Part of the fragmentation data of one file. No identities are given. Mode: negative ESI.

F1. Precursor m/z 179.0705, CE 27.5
# mass/charge	rel_int
59.0125	340
63.0228	390
71.0126	410
87.0075	1540
99.0076	410
107.0127	320
135.0442	360
136.0519	1269
146.0364	420
151.0026	430
161.0448	800
164.0470	9999
165.0503	650
179.0706	1160

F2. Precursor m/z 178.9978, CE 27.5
# mass/charge	rel_int
63.0227	6171
65.0020	2370
83.0126	2971
107.0127	6059
124.0157	440
151.0028	9999
152.0106	920
169.0134	3830
178.9979	5078

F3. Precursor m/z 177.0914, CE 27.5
# mass/charge	rel_int
93.0334	370
121.0285	9999
122.0318	470
136.0519	310
162.0678	6152
163.0712	510
177.0913	600

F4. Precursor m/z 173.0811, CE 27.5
# mass/charge	rel_int
59.0125	3420
60.9917	350
65.0132	670
65.9971	390
67.0176	2680
69.0333	590
71.0125	610
83.0489	320
85.0646	800
93.0333	9999
94.0367	450
111.0440	940
111.0803	430
113.0597	440
119.0240	460
131.0360	470
131.0703	3020
146.0348	740

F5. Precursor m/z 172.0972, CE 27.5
# mass/charge	rel_int
93.0334	960
130.0864	9999
131.0898	430
172.0970	980

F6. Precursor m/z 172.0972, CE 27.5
# mass/charge	rel_int
67.0176	840
93.0334	2959
128.1074	400
130.0864	9999
131.0900	420
172.0967	1100

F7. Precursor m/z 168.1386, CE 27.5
# mass/charge	rel_int
58.0285	9999
125.0234	2510
168.1381	530

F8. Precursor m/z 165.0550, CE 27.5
# mass/charge	rel_int
72.9918	3911
101.0386	330
119.0492	4231
121.0285	840
137.0235	410
147.0442	9999
148.0475	1150
165.0548	2561

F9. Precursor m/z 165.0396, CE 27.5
# mass/charge	rel_int
55.0176	350
59.0125	1040
71.0126	1000
72.9918	790
73.0284	350
75.0075	9999
87.0075	7831
89.0232	460
99.0076	930
101.0232	360
105.0182	5839
117.0183	310
129.0184	920
147.0288	710
165.0396	5200

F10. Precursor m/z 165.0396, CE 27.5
# mass/charge	rel_int
59.0125	990
71.0125	970
72.9918	880
75.0075	9999
87.0075	7167
99.0076	620
101.0232	310
105.0182	4780
129.0183	840
147.0290	570
165.0396	3811

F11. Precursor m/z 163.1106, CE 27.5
# mass/charge	rel_int
91.0176	400
93.0330	160
107.0495	130
119.0130	150
119.0492	3730
120.0529	170
135.0078	220
163.1120	9999

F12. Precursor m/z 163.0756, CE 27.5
# mass/charge	rel_int
119.0491	1479
122.0362	9999
123.0397	500
124.0156	1529
136.0155	410
137.0234	2771
147.0442	410
154.0262	2729
163.0755	4751

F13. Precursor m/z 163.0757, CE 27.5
# mass/charge	rel_int
122.0363	9999
123.0396	540
124.0155	1050
137.0235	1889
154.0263	1860
163.0756	4419

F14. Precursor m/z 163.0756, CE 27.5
# mass/charge	rel_int
91.0175	360
93.0334	320
119.0491	4299
121.0510	330
122.0362	9999
123.0396	560
124.0156	1230
136.0152	330
137.0235	2320
154.0261	2140
163.0756	3830

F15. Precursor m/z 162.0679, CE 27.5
# mass/charge	rel_int
93.0334	1269
121.0285	9999
122.0321	470
162.0671	330

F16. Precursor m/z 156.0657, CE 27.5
# mass/charge	rel_int
114.0550	9999
115.0582	490
156.0655	490

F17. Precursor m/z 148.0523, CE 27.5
# mass/charge	rel_int
59.0125	280
65.0131	480
71.0126	1610
73.0282	860
87.0076	660
89.0232	4199
91.0541	580
93.0333	990
95.0489	400
103.0543	300
105.0337	690
105.0450	260
106.0401	510
119.0494	740
121.0285	5390
122.0324	300
131.0341	350
148.0520	9999

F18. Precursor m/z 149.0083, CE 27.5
# mass/charge	rel_int
59.0125	2771
71.0126	1540
72.9918	9779
73.0282	750
75.0075	490
87.0075	9999
88.0109	350
89.0232	4450
103.0025	1150
105.0181	690
131.0339	370
149.0081	4069

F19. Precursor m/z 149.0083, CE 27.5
# mass/charge	rel_int
59.0126	2839
71.0125	450
72.9918	9618
75.0075	520
87.0075	9999
88.0109	380
89.0232	1590
103.0025	970
105.0181	650
149.0082	3869

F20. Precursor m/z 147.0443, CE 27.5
# mass/charge	rel_int
119.0493	3569
119.9392	2430
133.9867	2881
147.0443	9999

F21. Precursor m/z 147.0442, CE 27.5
# mass/charge	rel_int
72.9920	940
101.0385	1350
117.0335	1340
119.0489	3510
147.0443	9999

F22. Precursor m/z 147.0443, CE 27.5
# mass/charge	rel_int
59.8179	1479
60.1504	1550
92.5055	1450
98.1976	3679
117.0342	1880
119.0490	4519
147.0443	9999

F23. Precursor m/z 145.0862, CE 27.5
# mass/charge	rel_int
97.0647	360
99.0804	9999
100.0836	630
145.0861	2600

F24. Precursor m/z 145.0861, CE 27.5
# mass/charge	rel_int
97.0647	660
99.0804	9999
100.0838	660
118.0398	400
145.0862	2629

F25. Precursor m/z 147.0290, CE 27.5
# mass/charge	rel_int
69.9635	5455
69.9677	9999
71.0122	2402
72.9918	5401
75.0075	4072
112.1211	2127
113.8912	2431
119.0493	2555
139.1581	2181

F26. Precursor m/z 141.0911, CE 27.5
# mass/charge	rel_int
57.0333	530
59.0126	1190
64.0180	540
67.0177	430
68.9970	510
69.0332	430
71.0127	490
95.0130	450
96.0440	430
97.0284	740
97.0399	500
100.0395	670
114.0087	900
115.0292	1300
117.9675	490
123.0803	810
141.0911	9999

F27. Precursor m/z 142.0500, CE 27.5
# mass/charge	rel_int
53.0019	420
58.0285	1780
71.0126	780
96.9920	610
98.0599	840
100.0392	9999
101.0421	420
112.9870	460
124.9869	1070
142.0499	370

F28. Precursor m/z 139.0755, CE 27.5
# mass/charge	rel_int
55.0175	370
58.0285	150
67.0176	690
68.9967	350
82.0397	410
83.0125	300
83.0238	300
95.0126	150
95.0488	120
96.0442	160
97.0395	330
98.0236	220
98.0344	160
109.0397	140
111.0076	2910
123.0442	1290
124.0152	180
139.0755	9999

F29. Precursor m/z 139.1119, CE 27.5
# mass/charge	rel_int
55.0177	1450
57.0332	980
67.0176	2810
68.9969	1000
69.0333	1340
82.0399	790
83.0127	1269
83.0490	740
85.0644	1510
93.0335	370
95.0493	930
97.0647	2959
111.0076	9999
111.0442	380
112.0108	430
123.0804	1170
124.0158	400
139.1119	4289

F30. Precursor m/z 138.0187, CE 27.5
# mass/charge	rel_int
108.0206	9159
109.0239	590
138.0188	9999

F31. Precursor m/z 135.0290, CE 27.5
# mass/charge	rel_int
59.0125	730
69.9034	380
71.0126	590
72.9919	1570
75.0075	9999
87.0075	540
89.0232	530
107.0491	580
108.0202	390
135.0289	1760

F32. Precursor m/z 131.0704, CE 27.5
# mass/charge	rel_int
65.0133	320
69.0333	680
85.0646	9999
86.0680	520
89.0131	330
131.0704	2939

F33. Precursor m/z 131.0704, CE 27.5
# mass/charge	rel_int
65.0133	420
69.0333	950
85.0647	9999
86.0680	550
89.0133	340
91.0291	330
131.0704	2959

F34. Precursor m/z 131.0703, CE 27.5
# mass/charge	rel_int
69.0333	1610
85.0647	9999
86.0681	510
89.0133	320
113.0598	330
131.0704	2929

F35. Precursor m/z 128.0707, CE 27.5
# mass/charge	rel_int
55.0175	100
57.0333	100
67.0176	90
68.9969	50
70.0829	130
70.0868	100
71.0126	50
73.0282	60
85.0283	1170
128.0707	9999

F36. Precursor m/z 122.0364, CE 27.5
# mass/charge	rel_int
58.0285	340
65.0133	1440
66.0336	610
67.0177	320
68.9970	640
79.0289	2749
81.0446	900
82.0160	1150
82.0287	330
92.0241	460
94.0286	2649
95.0127	9999
95.0232	1319
108.0204	330
122.0345	3859

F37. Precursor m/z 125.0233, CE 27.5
# mass/charge	rel_int
57.0333	9081
58.0365	360
65.9971	620
67.0289	660
69.0332	1269
81.0333	330
83.0125	460
83.0239	580
96.9918	550
97.0282	1220
125.0234	9999

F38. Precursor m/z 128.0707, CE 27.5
# mass/charge	rel_int
55.0175	160
57.0332	70
67.0179	70
71.0126	100
72.9919	70
80.0492	60
85.0284	310
101.0232	60
128.0707	9999

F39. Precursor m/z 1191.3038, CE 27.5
# mass/charge	rel_int
151.0027	410
178.9982	350
227.0345	1830
255.0297	4909
256.0362	480
283.0249	2020
284.0326	7099
285.0399	2259
725.1935	9999
726.1963	910
871.2512	3139
872.2570	340

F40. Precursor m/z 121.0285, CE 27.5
# mass/charge	rel_int
65.0131	310
79.0290	770
82.0161	480
93.0334	8310
94.0287	880
94.0368	510
95.0239	380
108.0205	260
121.0285	9999

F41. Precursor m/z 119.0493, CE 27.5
# mass/charge	rel_int
50.0024	490
59.0125	150
64.0178	140
65.0132	680
65.9972	960
68.0128	250
71.0124	150
73.9562	80
77.0133	320
91.0290	560
91.0541	160
92.0131	510
92.0244	140
93.0084	290
93.0335	510
103.0954	100
119.0492	9999

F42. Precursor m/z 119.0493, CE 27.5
# mass/charge	rel_int
65.0132	320
65.9972	500
69.9990	1190
91.0291	320
91.0541	410
101.0385	4780
102.0418	480
117.0337	2771
119.0492	9999

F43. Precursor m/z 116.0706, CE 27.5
# mass/charge	rel_int
73.0282	9999
99.0075	840
99.9246	1240
116.0705	8090

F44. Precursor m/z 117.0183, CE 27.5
# mass/charge	rel_int
73.0282	9999
74.0314	320
99.0076	740
117.0183	920

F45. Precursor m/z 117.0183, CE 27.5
# mass/charge	rel_int
73.0282	9999
74.0315	330
99.0076	800
99.9246	460
117.0183	980

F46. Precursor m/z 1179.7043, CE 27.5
# mass/charge	rel_int
83.0490	350
85.0284	330
87.0076	380
89.0231	900
101.0232	1150
113.0234	650
119.0336	360
125.0235	750
179.0555	440
209.1178	9999
227.1285	1390
235.0823	530
277.2172	5131
278.2211	350
379.1253	1180
397.1349	4729
415.1455	1120
607.2633	330

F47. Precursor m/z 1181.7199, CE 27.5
# mass/charge	rel_int
83.0490	370
87.0076	330
89.0232	640
101.0233	960
113.0233	650
125.0234	580
161.0448	340
163.1122	360
179.0553	330
209.1177	9999
210.1214	410
227.1285	1020
235.0818	500
277.2172	4331
379.1248	1110
397.1350	4409
415.1453	890
607.2614	380

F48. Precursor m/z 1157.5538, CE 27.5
# mass/charge	rel_int
83.0125	910
125.0234	4909
137.0235	3181
146.0364	1999
164.0107	980
165.0186	2320
167.0342	1290
174.0312	810
271.1341	2149
419.1866	1290
989.5123	1570
1001.5131	1180
1013.5098	1080
1019.5235	1060
1095.5535	2400
1139.5438	9999
1140.5432	1360
1157.5535	6059

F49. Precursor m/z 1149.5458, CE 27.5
# mass/charge	rel_int
85.0282	1429
87.0075	590
89.0232	350
99.0075	780
101.0232	610
113.0233	1240
125.0233	920
143.0341	430
154.9952	580
197.0058	730
763.3992	1140
943.4669	3491
944.4700	580
1067.5426	5478
1068.5459	1020
1089.5238	9999
1090.5242	2030
1133.5142	350

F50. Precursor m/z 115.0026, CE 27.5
# mass/charge	rel_int
71.0126	9999
72.0158	410
115.0026	770

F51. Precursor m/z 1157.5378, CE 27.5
# mass/charge	rel_int
85.0281	700
87.0074	310
88.9867	8539
99.0074	480
101.0232	340
113.0232	530
116.9275	420
1067.5422	9999
1068.5463	2130

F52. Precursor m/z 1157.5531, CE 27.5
# mass/charge	rel_int
83.0126	970
125.0234	4819
137.0235	3659
146.0364	1899
165.0184	2190
167.0340	1330
271.1340	2370
313.1447	970
419.1866	1140
989.5121	1880
1001.5147	1310
1013.5107	1520
1019.5233	1300
1095.5564	2359
1121.5308	930
1139.5435	9999
1140.5444	1899
1157.5541	5751

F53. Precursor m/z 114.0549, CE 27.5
# mass/charge	rel_int
66.0336	340
70.0286	60
71.0126	1479
86.0235	220
112.0393	90
114.0549	9999

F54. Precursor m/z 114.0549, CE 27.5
# mass/charge	rel_int
66.0336	340
70.0286	60
71.0126	1479
86.0235	220
112.0393	90
114.0549	9999

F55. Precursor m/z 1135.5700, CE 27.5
# mass/charge	rel_int
83.0126	970
125.0235	4799
137.0235	3430
146.0365	1660
164.0108	1030
165.0187	2350
167.0342	1150
255.2327	1250
271.1339	2220
325.1441	1030
419.1865	1130
967.5311	1360
991.5267	1100
997.5385	1050
1073.5717	1770
1117.5591	9999
1118.5619	1440
1135.5696	6039

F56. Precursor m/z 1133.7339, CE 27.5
# mass/charge	rel_int
111.0805	390
171.1019	2159
197.1177	2300
211.1336	640
253.0927	1960
277.2173	2359
291.1967	3549
295.2279	5629
309.2071	9999
310.2101	490
545.2959	710
601.4094	360

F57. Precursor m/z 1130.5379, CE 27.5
# mass/charge	rel_int
85.0282	1160
87.0076	480
99.0077	710
101.0233	510
113.0234	750
125.0235	380
131.0340	370
143.0338	310
1067.5432	9999
1068.5470	1860

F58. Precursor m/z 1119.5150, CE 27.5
# mass/charge	rel_int
85.0283	1450
87.0075	310
89.0232	680
95.0126	430
99.0076	550
101.0232	1030
113.0233	800
131.0340	340
161.0445	590
221.0664	530
1083.5386	9999
1084.5405	1250

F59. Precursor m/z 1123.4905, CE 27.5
# mass/charge	rel_int
78.9578	6088
96.9684	450
152.9949	6240
171.0055	1650
227.0316	400
245.0429	8168
253.2171	4509
481.2573	9999
482.2610	560
1123.4885	1350

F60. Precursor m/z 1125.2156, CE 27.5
# mass/charge	rel_int
151.0029	740
178.9978	350
243.0298	830
255.0299	2290
271.0249	4890
300.0276	8070
301.0350	2810
505.0991	9999
506.1023	580

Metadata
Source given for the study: Indigofera bungeana
Acquired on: Q Exactive
Dataset: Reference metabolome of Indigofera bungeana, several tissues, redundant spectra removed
